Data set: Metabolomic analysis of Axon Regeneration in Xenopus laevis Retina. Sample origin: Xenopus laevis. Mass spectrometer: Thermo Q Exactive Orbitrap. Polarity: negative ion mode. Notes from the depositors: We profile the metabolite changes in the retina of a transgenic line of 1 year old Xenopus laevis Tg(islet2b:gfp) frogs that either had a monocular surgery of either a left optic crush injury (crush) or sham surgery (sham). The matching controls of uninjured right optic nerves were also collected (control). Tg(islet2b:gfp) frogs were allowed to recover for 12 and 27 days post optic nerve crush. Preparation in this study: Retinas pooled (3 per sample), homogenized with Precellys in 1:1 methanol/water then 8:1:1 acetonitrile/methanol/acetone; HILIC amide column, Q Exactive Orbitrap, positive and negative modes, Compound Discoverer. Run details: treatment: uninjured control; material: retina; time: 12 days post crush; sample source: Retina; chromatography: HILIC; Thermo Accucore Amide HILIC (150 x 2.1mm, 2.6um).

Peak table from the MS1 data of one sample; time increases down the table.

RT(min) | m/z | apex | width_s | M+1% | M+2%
4.55 | 162.8351 | 2.2e4 | 4 | - | -
4.55 | 184.0740 | 2.2e4 | 7 | - | -
4.55 | 253.8268 | 2.1e4 | 6 | - | -
4.55 | 256.8219 | 1.9e4 | 6 | - | -
4.55 | 336.0780 | 1.9e4 | 22 | - | -
4.55 | 157.8715 | 1.8e4 | 10 | - | -
4.55 | 224.0771 | 1.8e4 | 37 | - | -
4.55 | 232.1089 | 1.7e4 | 7 | - | -
4.55 | 127.8962 | 1.6e4 | 5 | - | -
4.55 | 246.1248 | 1.5e4 | 12 | - | -
4.55 | 258.8190 | 1.4e4 | 21 | - | -
4.55 | 124.9903 | 1.4e4 | 9 | - | -
4.55 | 261.8132 | 1.3e4 | 5 | - | -
4.55 | 217.8597 | 1.0e4 | 13 | - | -
4.55 | 297.8692 | 1.0e4 | 13 | - | -
4.55 | 87.7142 | 9.1e3 | 4 | - | -
4.55 | 112.9822 | 7.9e3 | 18 | - | -
4.55 | 211.0582 | 7.9e3 | 9 | - | -
4.55 | 231.0707 | 7.7e3 | 9 | - | -
4.55 | 314.1123 | 7.0e3 | 7 | - | -
4.55 | 121.0032 | 6.8e3 | 7 | - | -
4.55 | 409.1915 | 6.8e3 | 38 | - | -
4.55 | 789.4030 | 6.5e3 | 9 | - | -
4.55 | 199.8325 | 6.4e3 | 16 | - | -
4.55 | 87.7092 | 6.0e3 | 9 | - | -
4.55 | 175.0484 | 5.8e3 | 7 | - | -
4.55 | 190.9999 | 5.0e3 | 21 | - | -
4.55 | 518.0744 | 5.0e3 | 28 | - | -
4.55 | 138.0186 | 4.9e3 | 17 | - | -
4.55 | 368.0840 | 4.8e3 | 29 | - | -
4.55 | 387.0781 | 4.8e3 | 16 | - | -
4.55 | 321.1028 | 4.7e3 | 20 | - | -
4.55 | 382.1574 | 4.7e3 | 6 | - | -
4.55 | 84.0078 | 4.0e3 | 10 | - | -
4.55 | 87.7112 | 3.9e3 | 31 | - | -
4.56 | 594.3220 | 4.8e3 | 22 | - | -
4.58 | 423.2074 | 1.6e4 | 15 | 44 | -
4.58 | 418.0810 | 1.2e4 | 24 | - | -
4.58 | 219.8450 | 9.9e3 | 7 | - | -
4.58 | 108.9008 | 9.4e3 | 12 | - | -
4.58 | 395.1757 | 8.2e3 | 9 | - | -
4.58 | 789.4455 | 7.7e3 | 5 | - | -
4.58 | 195.8466 | 6.3e3 | 9 | - | -
4.58 | 222.8111 | 4.9e3 | 12 | - | -
4.58 | 155.9697 | 4.3e3 | 10 | - | -
4.58 | 300.0313 | 3.9e3 | 18 | - | -
4.58 | 164.0040 | 3.7e3 | 18 | - | -
4.63 | 167.8359 | 6.0e3 | 6 | - | -
4.63 | 329.1527 | 4.5e3 | 13 | - | -
4.65 | 144.9908 | 2.8e4 | 19 | - | -
4.65 | 225.8970 | 8.7e3 | 43 | - | -
4.65 | 172.0943 | 6.5e3 | 10 | - | -
4.65 | 239.7603 | 5.1e3 | 7 | - | -
4.65 | 197.8263 | 5.0e3 | 14 | - | -
4.65 | 195.7896 | 4.4e3 | 14 | - | -
4.69 | 84.9499 | 5.1e4 | 7 | - | -
4.69 | 197.8345 | 1.3e4 | 9 | - | -
4.69 | 195.8376 | 1.1e4 | 12 | - | -
4.69 | 197.8813 | 9.6e3 | 16 | - | -
4.69 | 197.7816 | 7.4e3 | 9 | - | -
4.69 | 110.9988 | 6.8e3 | 25 | - | -
4.69 | 237.0992 | 6.6e3 | 38 | - | -
4.69 | 352.0728 | 5.9e3 | 18 | - | -
4.69 | 199.7753 | 4.3e3 | 21 | - | -
4.70 | 173.0842 | 2.6e4 | 5 | - | -
4.70 | 160.8373 | 8.8e3 | 10 | - | -
4.72 | 105.0181 | 2.5e4 | 9 | - | -
4.72 | 88.0027 | 4.6e3 | 8 | - | -
4.74 | 180.9723 | 5.3e4 | 4 | - | -
4.74 | 137.0081 | 3.3e4 | 4 | - | -
4.74 | 248.9604 | 3.3e4 | 8 | - | -
4.74 | 169.8732 | 2.8e4 | 26 | - | -
4.74 | 102.9556 | 2.2e4 | 6 | - | -
4.74 | 92.9268 | 2.1e4 | 10 | - | -
4.74 | 157.8716 | 1.6e4 | 13 | - | -
4.74 | 157.8621 | 1.3e4 | 14 | - | -
4.74 | 384.9355 | 9.2e3 | 8 | - | -
4.74 | 125.8717 | 8.9e3 | 5 | - | -
4.74 | 96.9588 | 8.4e3 | 10 | - | -
4.74 | 119.9459 | 7.3e3 | 9 | - | -
4.74 | 184.8858 | 6.8e3 | 14 | - | -
4.74 | 204.9435 | 6.0e3 | 29 | - | -
4.74 | 118.9296 | 5.9e3 | 21 | - | -
4.74 | 196.9463 | 5.5e3 | 13 | - | -
4.74 | 208.8395 | 5.4e3 | 17 | - | -
4.74 | 127.8689 | 5.3e3 | 16 | - | -
4.74 | 225.8462 | 5.0e3 | 9 | - | -
4.74 | 194.9146 | 4.2e3 | 27 | - | -
4.74 | 72.9418 | 4.0e3 | 7 | - | -
4.76 | 195.8066 | 4.3e4 | 15 | - | -
4.76 | 173.0843 | 2.2e4 | 7 | - | -
4.76 | 128.8770 | 8.8e3 | 13 | - | -
4.77 | 497.7263 | 5.7e4 | 24 | 9 | -
4.77 | 142.8956 | 6.2e3 | 10 | - | -
4.77 | 789.4125 | 5.5e3 | 13 | - | -
4.77 | 150.9460 | 3.8e3 | 13 | - | -
4.77 | 993.5729 | 3.6e3 | 7 | - | -
4.79 | 163.8385 | 6.5e4 | 17 | - | -
4.79 | 170.8701 | 6.0e4 | 13 | - | -
4.79 | 223.8491 | 5.8e4 | 8 | - | -
